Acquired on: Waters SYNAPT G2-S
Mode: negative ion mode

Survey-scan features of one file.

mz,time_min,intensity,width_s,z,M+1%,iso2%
528.896,12.12,1.6e2,45,-,-,-
510.796,12.12,1.5e2,28,-,-,-
706.815,12.18,3.8e2,40,-,-,-
121.030,12.18,3.5e2,36,-,-,-
418.879,12.18,3.5e2,40,-,-,-
389.160,12.18,3.3e2,25,-,-,-
800.798,12.18,1.9e2,32,-,-,-
321.174,12.25,3.1e3,28,1,19,-
822.715,12.25,3.8e2,99,-,-,-
179.055,12.25,3.5e2,64,-,-,-
668.756,12.25,3.4e2,32,-,-,-
181.977,12.25,1.6e2,45,-,-,-
183.007,12.31,4.0e2,28,-,-,-
224.999,12.31,3.8e2,68,-,-,-
596.839,12.31,3.6e2,20,-,-,-
385.940,12.31,3.3e2,36,-,-,-
324.891,12.31,3.1e2,125,-,-,-
638.811,12.31,2.3e2,32,-,-,-
724.870,12.31,1.9e2,40,-,-,-
157.012,12.39,1.0e3,161,-,-,-
128.036,12.39,3.7e2,52,-,-,-
600.784,12.39,3.4e2,71,-,-,-
780.775,12.39,3.0e2,25,-,-,-
432.844,12.39,2.3e2,36,-,-,-
796.716,12.39,2.2e2,36,-,-,-
501.852,12.39,2.1e2,53,-,-,-
277.068,12.39,2.1e2,28,-,-,-
265.939,12.39,1.8e2,23,-,-,-
308.961,12.39,1.7e2,56,-,-,-
798.787,12.39,1.6e2,33,-,-,-
814.688,12.39,1.4e2,36,-,-,-
636.817,12.45,1.5e3,121,-,-,-
832.754,12.45,5.4e2,45,-,-,-
187.098,12.45,4.6e2,65,-,-,-
376.947,12.45,2.9e2,128,-,-,-
450.830,12.45,1.5e2,40,-,-,-
333.929,12.51,4.5e2,45,-,-,-
408.853,12.51,2.6e2,84,-,-,-
754.725,12.51,2.4e2,60,-,-,-
144.045,12.51,2.4e2,104,-,-,-
356.160,12.51,2.2e2,23,-,-,-
516.807,12.51,2.0e2,45,-,-,-
338.866,12.59,4.0e2,109,-,-,-
642.763,12.59,4.0e2,81,-,-,-
560.802,12.59,3.4e2,88,-,-,-
101.942,12.59,1.8e2,52,-,-,-
401.913,12.64,3.6e2,76,-,-,-
151.013,12.64,2.8e2,48,-,-,-
271.063,12.64,2.7e2,113,-,-,-
838.687,12.64,2.4e2,48,-,-,-
779.745,12.64,1.9e2,48,-,-,-
312.836,12.64,1.7e2,48,-,-,-
810.754,12.64,1.5e2,28,-,-,-
178.051,12.72,9.4e2,194,-,-,-
425.257,12.72,4.7e2,36,-,-,-
294.183,12.72,2.7e2,77,-,-,-
422.827,12.72,2.3e2,36,-,-,-
750.788,12.72,1.6e2,25,-,-,-
279.163,12.78,1.4e3,23,-,-,-
584.808,12.78,7.6e2,28,-,-,-
554.863,12.78,4.0e2,61,-,-,-
364.859,12.78,2.1e2,40,-,-,-
742.844,12.78,1.9e2,45,-,-,-
395.129,12.78,1.9e2,28,-,-,-
700.723,12.78,1.7e2,32,-,-,-
142.925,12.78,1.6e2,48,-,-,-
136.892,12.86,1.6e3,109,-,-,-
379.156,12.86,1.4e3,53,1,30,-
321.211,12.86,1.1e3,32,1,18,-
183.013,12.86,7.1e2,50,-,-,-
138.020,12.86,3.9e2,78,-,-,-
516.817,12.86,3.8e2,28,-,-,-
239.067,12.86,3.8e2,33,-,-,-
132.900,12.86,3.1e2,109,-,-,-
167.033,12.86,2.3e2,61,-,-,-
515.130,12.86,2.3e2,28,-,-,-
275.169,12.86,1.9e2,33,-,-,-
213.037,12.86,1.9e2,20,-,-,-
630.790,12.86,1.9e2,25,-,-,-
195.065,12.86,1.9e2,60,-,-,-
752.719,12.92,4.0e2,98,-,-,-
333.937,12.92,3.8e2,32,-,-,-
197.965,12.92,3.0e2,28,-,-,-
377.161,12.92,2.6e2,36,-,-,-
209.079,12.98,6.2e2,84,-,-,-
738.756,12.98,5.1e2,50,-,-,-
392.875,12.98,3.2e2,76,-,-,-
196.025,12.98,3.1e2,25,-,-,-
341.005,12.98,2.4e2,36,-,-,-
349.908,12.98,1.9e2,16,-,-,-
281.924,12.98,1.5e2,28,-,-,-
558.802,13.06,5.3e2,53,-,-,-
250.145,13.06,3.0e2,45,-,-,-
135.895,13.11,7.4e2,72,-,-,-
351.221,13.11,5.8e2,32,-,-,-
789.783,13.11,4.3e2,52,-,-,-
134.061,13.11,3.2e2,20,-,-,-
600.772,13.11,2.8e2,176,-,-,-
684.743,13.11,2.6e2,85,-,-,-
696.786,13.11,2.2e2,28,-,-,-
804.740,13.19,1.5e3,25,1,41,57
490.811,13.19,5.3e2,28,-,-,-
794.714,13.19,4.8e2,25,-,-,-
337.206,13.19,4.1e2,12,-,-,-
197.962,13.19,3.6e2,29,-,-,-
307.194,13.19,3.0e2,60,-,-,-
796.754,13.19,2.6e2,45,-,-,-
788.767,13.25,3.1e3,20,-,-,-
568.830,13.25,3.1e3,20,-,-,-
348.895,13.25,2.4e3,28,-,-,-
720.779,13.25,2.4e3,17,-,-,-
500.843,13.25,1.7e3,116,-,-,-
746.789,13.25,1.5e3,20,-,-,-
652.791,13.25,1.5e3,17,-,-,-
526.854,13.25,1.4e3,17,-,-,-
694.778,13.25,1.3e3,17,-,-,-
762.762,13.25,1.2e3,20,-,-,-
736.753,13.25,1.2e3,37,-,-,-
584.802,13.25,1.1e3,76,-,-,-
830.748,13.25,1.1e3,32,-,-,-
322.893,13.25,1.1e3,81,-,-,-
542.828,13.25,1.1e3,20,-,-,-
846.725,13.25,1.0e3,17,1,31,84
638.817,13.25,9.8e2,20,-,-,-
790.766,13.25,8.8e2,20,-,-,-
710.749,13.25,8.2e2,17,-,-,-
680.799,13.25,8.1e2,17,-,-,-
612.814,13.25,7.9e2,20,-,-,-
832.747,13.25,7.7e2,20,-,-,-
254.905,13.25,7.6e2,60,-,-,-
721.791,13.25,7.3e2,17,-,-,-
748.790,13.25,7.1e2,17,-,-,-
265.950,13.25,6.9e2,17,-,-,-
780.734,13.25,6.8e2,20,-,-,-
350.893,13.25,6.8e2,28,-,-,-
668.767,13.25,6.8e2,17,-,-,-
237.945,13.25,6.6e2,21,-,-,-
460.865,13.25,6.2e2,17,-,-,-
696.773,13.25,6.2e2,17,-,-,-
364.869,13.25,6.1e2,56,-,-,-
266.933,13.25,5.9e2,17,-,-,-
628.788,13.25,5.7e2,17,-,-,-
406.853,13.25,5.5e2,98,-,-,-
674.856,13.25,5.3e2,17,-,-,-
849.768,13.25,5.1e2,17,-,-,-
822.720,13.25,4.9e2,17,-,-,-
128.959,13.25,4.8e2,68,-,-,-
502.842,13.25,4.5e2,32,-,-,-
712.750,13.25,4.4e2,109,-,-,-
726.723,13.25,4.2e2,28,-,-,-
417.898,13.25,4.0e2,17,-,-,-
137.892,13.25,3.0e2,21,-,-,-
843.759,13.25,3.0e2,20,-,-,-
794.791,13.25,2.7e2,45,-,-,-
182.922,13.25,2.5e2,48,-,-,-
501.861,13.25,2.5e2,28,-,-,-
765.812,13.25,2.5e2,17,-,-,-
306.919,13.33,2.6e3,20,-,-,-
656.883,13.33,2.0e3,12,-,-,-
238.932,13.33,1.9e3,57,-,-,-
814.777,13.33,1.8e3,20,1,32,44
730.816,13.33,1.6e3,17,-,-,-
374.906,13.33,1.6e3,20,-,-,-
706.806,13.33,1.4e3,20,-,-,-
678.802,13.33,1.4e3,17,-,-,-
129.976,13.33,1.3e3,81,-,-,-
798.802,13.33,1.3e3,20,-,-,-
662.830,13.33,1.3e3,12,-,-,-
610.816,13.33,1.3e3,65,-,-,-
594.843,13.33,1.2e3,17,-,-,-
390.880,13.33,1.1e3,17,-,-,-
690.830,13.33,1.1e3,17,-,-,-
826.805,13.33,1.0e3,25,-,-,-
442.894,13.33,1.0e3,17,-,-,-
308.917,13.33,1.0e3,17,-,-,-
458.867,13.33,9.8e2,33,-,-,-
606.874,13.33,9.7e2,12,-,-,-
722.776,13.33,9.6e2,25,-,-,-
402.908,13.33,9.3e2,17,-,-,-
764.763,13.33,9.2e2,25,-,-,-
240.930,13.33,8.5e2,12,-,-,-
626.790,13.33,8.5e2,48,-,-,-
528.853,13.33,8.1e2,17,-,-,-
578.870,13.33,7.8e2,17,-,-,-
196.947,13.33,7.7e2,28,-,-,-
170.945,13.33,6.8e2,25,-,-,-
800.796,13.33,6.5e2,17,-,-,-
732.814,13.33,5.9e2,17,-,-,-
823.760,13.33,5.4e2,20,-,-,-
544.824,13.33,5.2e2,25,-,-,-
104.954,13.33,5.1e2,60,-,-,-
844.756,13.33,4.5e2,25,-,-,-
748.829,13.33,4.4e2,17,-,-,-
637.834,13.33,4.0e2,53,-,-,-
664.825,13.33,3.9e2,25,-,-,-
360.972,13.33,3.9e2,60,-,-,-
154.947,13.39,4.3e2,25,-,-,-
180.924,13.39,3.4e2,73,-,-,-
340.864,13.39,3.1e2,48,-,-,-
172.959,13.39,2.6e2,32,-,-,-
